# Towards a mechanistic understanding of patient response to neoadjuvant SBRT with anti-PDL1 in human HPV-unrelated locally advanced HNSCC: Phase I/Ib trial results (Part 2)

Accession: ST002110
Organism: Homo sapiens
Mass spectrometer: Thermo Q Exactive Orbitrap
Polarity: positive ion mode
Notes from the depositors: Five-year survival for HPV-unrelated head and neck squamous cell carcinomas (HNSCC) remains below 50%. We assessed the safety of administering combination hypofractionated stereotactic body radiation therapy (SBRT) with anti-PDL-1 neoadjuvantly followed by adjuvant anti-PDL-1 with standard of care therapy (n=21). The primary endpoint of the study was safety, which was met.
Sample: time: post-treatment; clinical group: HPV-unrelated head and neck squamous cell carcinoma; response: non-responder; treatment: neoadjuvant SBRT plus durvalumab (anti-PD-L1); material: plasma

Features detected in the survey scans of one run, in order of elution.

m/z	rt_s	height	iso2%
160.984	110	1.2e5	-
125.096	110	1.2e5	-
194.975	110	1.1e5	-
113.071	110	1.1e5	-
116.524	110	9.9e4	-
211.132	110	9.2e4	-
200.018	110	9.0e4	-
133.033	110	8.7e4	-
294.154	110	8.4e4	-
199.029	110	8.4e4	-
115.075	110	6.8e4	-
102.509	110	5.4e4	-
85.065	110	2.2e5	-
69.069	110	2.2e5	-
488.342	110	2.0e5	-
444.316	110	1.9e5	-
400.290	110	1.6e5	-
152.995	110	1.3e5	-
253.143	110	8.7e4	-
171.101	110	8.2e4	-
311.146	110	6.8e4	-
105.953	111	3.6e5	-
315.180	111	2.1e5	-
287.032	111	1.6e5	-
532.368	111	1.5e5	-
184.560	111	7.1e4	-
303.101	111	6.3e4	-
513.247	111	3.9e5	-
482.295	111	3.6e5	-
514.185	111	3.6e5	-
285.037	111	3.6e5	-
527.182	111	3.0e5	-
186.558	111	3.0e5	-
244.011	111	3.0e5	-
133.101	111	2.7e5	-
518.193	111	2.6e5	-
557.164	111	2.3e5	-
338.232	111	2.3e5	-
245.009	111	2.2e5	-
526.183	111	2.2e5	-
170.081	111	2.1e5	-
495.236	111	2.1e5	-
587.812	111	2.1e5	-
559.161	111	2.0e5	-
242.011	111	2.0e5	-
299.127	111	2.0e5	-
471.276	111	2.0e5	-
335.078	111	1.9e5	-
214.143	111	1.9e5	-
615.844	111	1.7e5	-
164.546	111	1.7e5	-
277.101	111	1.7e5	-
336.077	111	1.6e5	-
81.070	111	1.6e5	-
326.032	111	1.5e5	-
289.057	111	1.5e5	-
327.076	111	1.5e5	-
525.181	111	1.4e5	-
223.096	111	1.4e5	-
323.034	111	1.4e5	-
327.086	111	1.4e5	-
472.265	111	1.4e5	-
146.117	111	1.4e5	-
210.128	111	1.3e5	-
96.081	111	1.2e5	-
135.117	111	1.2e5	-
381.117	111	1.2e5	-
482.323	111	1.2e5	-
143.107	111	1.2e5	-
358.258	111	1.0e5	-
116.070	111	1.0e5	-
132.055	111	8.4e4	-
297.169	111	8.0e4	-
130.086	111	7.7e4	-
544.169	111	6.8e4	-
164.136	111	5.8e4	-
194.154	111	5.6e4	-
142.086	111	4.3e5	-
169.122	111	4.3e5	-
399.128	111	3.4e5	-
186.059	111	3.2e5	-
81.045	111	2.7e5	-
434.165	111	2.7e5	-
185.059	111	2.6e5	-
166.045	111	2.3e5	-
124.076	111	2.0e5	-
135.080	111	1.7e5	-
123.117	111	1.4e5	-
290.054	111	1.3e5	-
252.112	111	1.2e5	-
334.185	111	1.2e5	-
520.339	111	1.1e5	-
283.037	111	1.1e5	-
615.779	111	7.4e4	-
246.006	112	1.1e5	-
394.222	112	9.4e4	-
286.035	112	8.4e4	-
291.195	112	7.3e4	-
120.025	112	7.0e4	-
205.107	112	3.7e5	-
227.127	112	3.5e5	-
267.120	112	3.0e5	-
315.143	112	2.6e5	-
371.110	112	1.7e5	-
199.169	112	1.6e5	-
339.162	112	1.5e5	-
390.071	112	1.4e5	-
149.096	112	8.3e4	-
223.169	112	4.9e4	-
115.073	112	4.6e4	-
85.061	112	4.5e4	-
167.106	113	3.1e5	-
298.177	113	3.0e5	-
110.522	113	2.1e5	-
327.216	113	1.7e5	-
345.227	113	1.3e5	-
367.208	113	1.2e5	-
300.199	113	9.0e4	-
346.009	113	8.8e4	-
224.011	113	7.0e4	-
303.180	113	7.0e4	-
102.509	113	6.8e4	-
165.983	113	6.6e4	-
100.513	113	6.3e4	-
115.015	113	5.9e4	-
242.982	113	5.9e4	-
393.199	113	5.8e4	-
137.987	113	4.9e4	-
275.101	113	3.1e5	-
239.127	113	1.9e5	-
174.957	113	1.9e5	-
98.984	113	1.6e5	-
340.248	113	1.3e5	-
299.148	113	9.2e4	-
136.062	113	9.0e4	-
301.164	113	7.7e4	-
108.067	113	6.3e4	-
213.112	113	6.1e4	-
126.972	113	5.9e4	-
265.142	113	5.0e4	-
178.949	113	4.9e4	-
339.141	113	4.7e4	-
207.101	113	4.2e5	-
229.143	113	3.7e5	-
225.112	113	3.3e5	-
215.983	113	2.7e5	-
296.146	113	2.3e5	-
330.263	113	1.7e5	-
217.979	113	1.6e5	-
269.135	113	1.4e5	-
247.153	113	1.3e5	-
269.099	113	1.3e5	-
247.094	113	1.3e5	-
212.164	113	8.8e4	-
150.996	113	7.0e4	-
401.216	113	5.9e4	-
368.020	113	5.1e4	-
201.112	113	4.9e4	-
237.020	113	4.2e4	-
91.507	113	4.2e4	-
306.151	114	1.6e5	-
185.114	114	1.6e5	-
115.086	114	1.6e5	-
95.060	114	1.5e5	-
172.956	114	1.3e5	-
366.263	114	1.2e5	-
164.136	114	9.7e4	-
133.530	114	8.5e4	-
299.269	114	6.8e4	-
185.007	114	5.5e4	-
313.161	114	4.6e5	-
308.206	114	3.5e5	-
291.180	114	2.7e5	-
336.237	114	2.5e5	-
221.080	114	1.7e5	-
219.101	114	1.1e5	-
98.079	114	6.6e4	-
180.159	114	6.4e4	-
271.274	114	6.1e4	-
207.138	114	6.0e4	-
589.234	114	5.8e4	-
141.959	114	4.3e4	-
297.146	114	4.2e5	-
301.284	114	3.1e5	-
290.268	114	3.0e5	-
264.268	114	3.0e5	-
139.112	114	2.3e5	-
302.214	114	2.3e5	-
524.799	114	2.1e5	-
318.657	114	1.2e5	-
318.300	114	1.2e5	-
209.013	114	9.2e4	-
317.195	114	8.7e4	-
211.169	114	7.6e4	-
335.056	114	7.3e4	-
177.951	114	7.3e4	-
599.262	114	6.9e4	-
219.976	114	6.5e4	-
295.648	114	6.1e4	-
104.107	114	6.0e4	-
